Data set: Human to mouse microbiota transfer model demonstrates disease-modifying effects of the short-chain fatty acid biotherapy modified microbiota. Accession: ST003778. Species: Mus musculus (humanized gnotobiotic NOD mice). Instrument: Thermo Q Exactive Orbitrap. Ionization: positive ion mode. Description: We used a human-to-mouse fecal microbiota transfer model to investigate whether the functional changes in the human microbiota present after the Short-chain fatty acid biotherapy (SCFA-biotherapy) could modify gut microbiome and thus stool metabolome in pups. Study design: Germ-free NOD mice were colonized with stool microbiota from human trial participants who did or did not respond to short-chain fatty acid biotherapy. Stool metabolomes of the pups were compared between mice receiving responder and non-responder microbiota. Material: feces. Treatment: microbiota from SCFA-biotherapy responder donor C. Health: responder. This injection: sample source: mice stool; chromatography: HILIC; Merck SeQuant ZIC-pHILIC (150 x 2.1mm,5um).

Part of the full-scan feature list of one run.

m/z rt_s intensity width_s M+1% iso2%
364.1010 1016 1.2e6 22 - -
366.1397 1017 1.1e6 27 - -
437.2403 1017 1.9e6 16 25 -
563.2300 1017 1.4e6 24 - -
277.1036 1017 1.1e6 15 - -
546.2040 1017 1.1e6 25 - -
675.1749 1018 3.6e6 31 - -
302.1718 1018 2.0e6 26 - -
232.1411 1018 1.3e6 18 - -
287.1012 1018 1.1e6 27 - -
191.1396 1018 9.8e5 17 - -
717.4679 1018 9.6e5 50 - -
227.1144 1019 2.0e6 16 - -
585.1632 1019 1.6e6 24 - -
389.1921 1019 1.1e6 14 - -
204.1348 1019 9.8e5 15 - -
249.1452 1021 4.5e6 27 - -
309.0867 1021 1.7e6 14 - -
272.6587 1021 1.4e6 20 - -
420.1982 1021 9.2e5 15 - -
449.2403 1022 1.8e6 25 - -
676.1783 1022 1.1e6 31 65 -
491.3005 1023 1.7e6 54 42 -
395.0734 1023 1.7e6 15 - -
363.1514 1023 1.6e6 16 - -
379.1002 1023 1.5e6 16 - -
319.0904 1023 1.4e6 9 - -
218.1253 1024 1.3e6 15 - -
186.6183 1024 1.2e6 28 - -
399.2246 1025 5.1e6 16 24 -
319.1312 1025 2.3e6 14 - -
327.1478 1025 2.1e6 16 - -
319.2222 1025 1.8e6 9 - -
233.1502 1025 1.4e6 15 - -
273.1576 1025 1.0e6 13 - -
675.2681 1026 9.0e5 14 50 -
817.3024 1027 2.4e6 27 - -
516.2056 1027 1.2e6 16 - -
323.1571 1027 1.0e6 11 - -
326.1455 1027 9.8e5 39 - -
659.2013 1027 9.5e5 35 - -
372.2288 1027 9.1e5 32 - -
279.1556 1027 2.3e6 29 - -
369.1775 1027 9.8e5 20 - -
265.1301 1028 4.0e6 22 14 -
452.2249 1028 2.6e6 18 - -
544.3103 1028 1.5e6 45 - -
362.1687 1028 1.1e6 22 - -
423.1360 1028 9.4e5 16 - -
146.1655 1029 1.6e6 88 - -
319.1111 1029 1.4e6 15 - -
391.1471 1029 1.4e6 14 - -
705.1854 1030 3.5e6 41 32 -
263.0876 1030 1.4e6 18 - -
402.1628 1030 1.2e6 17 - -
293.1712 1031 2.3e6 16 - -
188.1764 1032 2.0e6 200 - -
335.1566 1033 2.6e6 17 19 -
374.1195 1033 2.0e6 15 - -
821.2537 1033 9.4e5 22 - -
837.2270 1034 1.9e6 32 - -
391.1829 1034 1.7e6 20 - -
689.2116 1035 1.5e6 32 32 -
222.1089 1036 2.2e6 15 - -
387.1623 1036 1.4e6 23 - -
255.1708 1037 3.4e6 61 - -
352.1148 1037 9.4e5 14 - -
278.0877 1038 1.2e6 19 - -
344.1568 1039 2.2e6 17 - -
846.3091 1040 4.7e6 29 36 -
978.3523 1041 3.7e6 29 - -
453.2080 1041 9.5e5 30 - -
204.0509 1042 2.7e6 14 - -
277.1755 1042 1.3e6 33 - -
365.1674 1042 1.2e6 21 23 -
347.1230 1042 9.9e5 14 - -
867.2381 1044 1.2e6 27 37 -
228.0509 1044 1.1e6 14 - -
422.1709 1045 3.6e6 28 21 -
979.3556 1046 1.7e6 29 - -
357.1657 1047 3.2e6 23 20 -
400.2080 1048 2.7e6 17 24 -
330.0938 1049 4.1e6 17 14 -
383.1240 1050 1.9e6 18 19 -
180.0872 1050 4.3e6 87 8 -
178.1079 1050 1.1e6 45 - -
1140.4059 1050 1.1e6 31 - -
386.1915 1051 1.1e6 13 - -
1008.3628 1052 2.4e6 28 47 19
299.1724 1052 1.4e6 24 - -
660.2464 1052 1.3e6 23 53 -
160.0973 1053 2.4e6 44 - -
346.1769 1054 1.2e6 31 - -
200.0560 1055 9.6e5 24 - -
349.1360 1056 4.4e6 19 17 -
263.1607 1056 3.7e6 55 14 -
181.1341 1057 9.9e5 48 - -
277.1037 1058 2.1e6 15 12 -
404.2151 1058 1.8e6 23 - -
160.0762 1060 1.4e6 82 - -
